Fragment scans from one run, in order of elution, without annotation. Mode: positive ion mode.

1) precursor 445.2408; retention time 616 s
productMz <- c(445.2406, 443.2926, 399.2378, 175.1147, 370.0537, 443.1846, 341.1874, 429.1836, 295.1860, 146.1120)
int <- c(100, 21, 15, 8, 7, 7, 5, 5, 4, 3)

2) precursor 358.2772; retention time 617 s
productMz <- c(358.2823, 235.1757, 215.1791, 135.1206, 133.1014, 243.2075, 354.7848, 119.0859, 83.0524, 123.1100, 275.2041, 230.1474, 270.1461, 327.2107, 148.1114, 173.1351, 244.2174, 216.1827, 93.0670, 121.1012, 287.1918, 107.0876, 163.1400, 210.1544, 356.2572, 312.2449, 163.1779)
int <- c(100, 67, 60, 55, 46, 41, 40, 39, 34, 29, 29, 28, 27, 27, 26, 26, 26, 25, 24, 23, 23, 21, 20, 20, 20, 19, 18)

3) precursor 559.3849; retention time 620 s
productMz <- c(559.3809, 127.0879, 87.0460, 516.3306, 556.5264, 515.3005, 556.3643, 556.4232, 557.4111, 124.0964, 556.4627, 165.0913, 557.3775, 283.2694, 557.5322, 312.3133, 538.5663, 401.2116, 457.2755, 515.2721, 99.0813, 227.2058, 311.2745, 311.3093, 350.2004, 183.0605, 185.1484, 504.8816, 313.3002, 411.2516, 458.2869, 416.2405, 469.3101)
int <- c(100, 17, 15, 14, 14, 12, 10, 10, 10, 10, 10, 9, 9, 8, 8, 8, 8, 8, 7, 7, 7, 7, 7, 7, 7, 7, 7, 7, 6, 6, 6, 5, 5)

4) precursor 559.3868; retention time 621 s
productMz <- c(559.3832, 301.1439, 556.5228, 513.3853, 548.3315, 516.3168, 515.3109, 557.4504, 334.1454, 556.4871, 165.0934, 556.2782, 556.8072, 515.3556, 557.3632, 153.1241, 426.3266, 87.0435, 191.1809, 428.3573, 268.0745, 311.2926, 556.1219, 368.2139, 514.4832, 459.2805, 429.3023, 517.9817)
int <- c(100, 8, 7, 7, 7, 6, 6, 6, 5, 5, 5, 5, 5, 5, 5, 4, 4, 4, 4, 4, 4, 4, 4, 4, 4, 4, 3, 3)

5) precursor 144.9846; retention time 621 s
productMz <- c(121.9664, 144.9816, 131.9589, 123.9614)
int <- c(100, 33, 11, 7)

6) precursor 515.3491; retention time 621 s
productMz <- c(515.3540, 513.3524, 513.5049, 512.5280, 163.1118, 165.0915, 435.2564, 369.1904, 471.2853, 256.2654, 498.3636, 210.1207)
int <- c(100, 7, 7, 5, 4, 4, 4, 3, 3, 3, 3, 3)

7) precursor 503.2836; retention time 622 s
productMz <- c(503.2834, 501.3628, 458.2766, 457.2813, 168.0763, 233.1706, 247.2011, 255.2322, 478.9504, 141.0966)
int <- c(100, 14, 12, 9, 7, 5, 5, 5, 5, 4)

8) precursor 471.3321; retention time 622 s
productMz <- c(471.3325, 242.2466, 468.4175, 469.4498, 469.3806, 135.0686, 187.0406, 114.1306, 137.1320, 452.4189, 427.3025)
int <- c(100, 7, 7, 7, 7, 7, 6, 6, 6, 5, 5)

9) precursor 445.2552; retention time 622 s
productMz <- c(443.3181, 326.2043, 335.0408, 315.3127, 122.0320, 205.0172, 239.1395, 442.9911, 348.2596)
int <- c(100, 49, 46, 40, 33, 28, 28, 28, 25)

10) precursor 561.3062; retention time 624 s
productMz <- c(559.3797, 559.5124, 197.0857, 283.2667, 115.0607, 125.0947, 559.3190, 186.1653, 139.0968, 265.2488, 359.8141, 207.1711, 83.0849, 327.3378, 97.0984, 281.2334, 515.3510, 516.3320, 135.1122, 187.9228, 263.2357, 545.4932, 559.1812, 183.0567, 469.3009, 558.6842)
int <- c(100, 70, 8, 7, 6, 6, 6, 6, 6, 5, 5, 5, 5, 5, 5, 5, 5, 5, 4, 4, 4, 4, 4, 3, 3, 3)

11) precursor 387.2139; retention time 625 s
productMz <- c(385.2601, 341.1966, 187.1438, 385.3124, 300.1527)
int <- c(100, 46, 18, 17, 14)

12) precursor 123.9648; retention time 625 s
productMz <- c(124.0860, 123.9649, 123.0983, 124.0505)
int <- c(100, 14, 12, 9)

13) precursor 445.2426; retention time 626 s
productMz <- c(445.2361, 443.3257, 399.2336, 443.3926, 187.0352, 330.9827, 402.3187, 178.9338, 307.3080, 309.2026, 440.9176, 442.4028, 373.3786, 401.2412, 176.0662, 341.0165)
int <- c(100, 17, 16, 9, 8, 7, 6, 5, 5, 5, 4, 4, 4, 4, 4, 4)

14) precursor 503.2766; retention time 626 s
productMz <- c(503.2820, 457.2780, 500.4367, 501.3782, 413.2968, 455.9955, 500.4830, 345.1197, 458.2712, 216.1816, 437.1794, 135.0828, 483.4597, 400.2393, 458.3305)
int <- c(100, 26, 11, 9, 8, 7, 7, 6, 6, 6, 5, 5, 5, 4, 4)

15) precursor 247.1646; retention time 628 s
productMz <- c(124.0856, 247.1653, 125.0887, 165.1094, 83.0611, 190.0442, 148.0879, 164.1105)
int <- c(100, 19, 17, 10, 7, 7, 6, 5)

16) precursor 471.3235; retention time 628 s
productMz <- c(471.3293, 325.6728, 469.2704, 469.3954, 340.2166, 205.1051, 468.3919, 283.0125, 468.9856)
int <- c(100, 10, 8, 8, 5, 5, 5, 4, 4)

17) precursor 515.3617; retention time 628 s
productMz <- c(512.5046, 512.8892, 460.3404, 479.3326, 450.2124, 479.3056, 283.2619)
int <- c(100, 49, 39, 35, 32, 32, 30)

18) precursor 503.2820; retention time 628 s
productMz <- c(503.2793, 457.2845, 501.3399, 97.1025, 501.2974, 500.3287, 501.3832, 85.0999, 291.1583, 341.1995, 399.2371, 501.4716)
int <- c(100, 31, 23, 8, 8, 8, 7, 6, 6, 6, 6, 5)

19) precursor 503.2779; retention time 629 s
productMz <- c(503.2821, 501.3577, 457.2879, 433.2509, 341.2095, 501.4353, 501.4744, 282.2731, 323.1917, 457.2314, 299.1529, 227.1950, 359.2197, 501.3064, 433.3439, 500.3788, 133.0863, 195.0970, 309.2762, 458.2708, 312.9827, 364.9819)
int <- c(100, 11, 8, 8, 7, 7, 7, 7, 7, 6, 6, 5, 4, 4, 4, 4, 4, 4, 3, 3, 3, 3)

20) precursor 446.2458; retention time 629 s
productMz <- c(446.2450, 399.2311, 167.0733, 246.1664, 444.4403, 444.3198, 285.1263, 406.9833, 443.3316, 443.8334, 224.1051, 381.2522, 90.9776, 400.2237)
int <- c(100, 88, 46, 44, 41, 38, 27, 27, 26, 25, 20, 20, 19, 19)

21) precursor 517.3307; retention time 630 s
productMz <- c(515.3512, 517.3362, 485.4175, 457.0101, 119.0840, 80.9470, 515.5411, 227.1330, 469.2960, 179.0960, 161.1286)
int <- c(100, 21, 8, 7, 6, 6, 6, 5, 5, 4, 3)

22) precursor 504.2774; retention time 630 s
productMz <- c(458.2804, 501.3919, 457.2762, 411.2687, 438.1989, 361.3631, 463.0081, 124.9354, 207.1055, 495.3261, 502.3321, 501.3343, 329.0810, 357.1893, 149.0928, 501.4496)
int <- c(100, 98, 84, 61, 52, 48, 35, 34, 34, 34, 34, 32, 31, 29, 27, 26)

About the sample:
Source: Homo sapiens
Mass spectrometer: maXis impact HD
Run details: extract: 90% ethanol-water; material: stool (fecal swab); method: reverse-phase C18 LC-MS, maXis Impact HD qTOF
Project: American Gut Phase 1 - Metabolomics
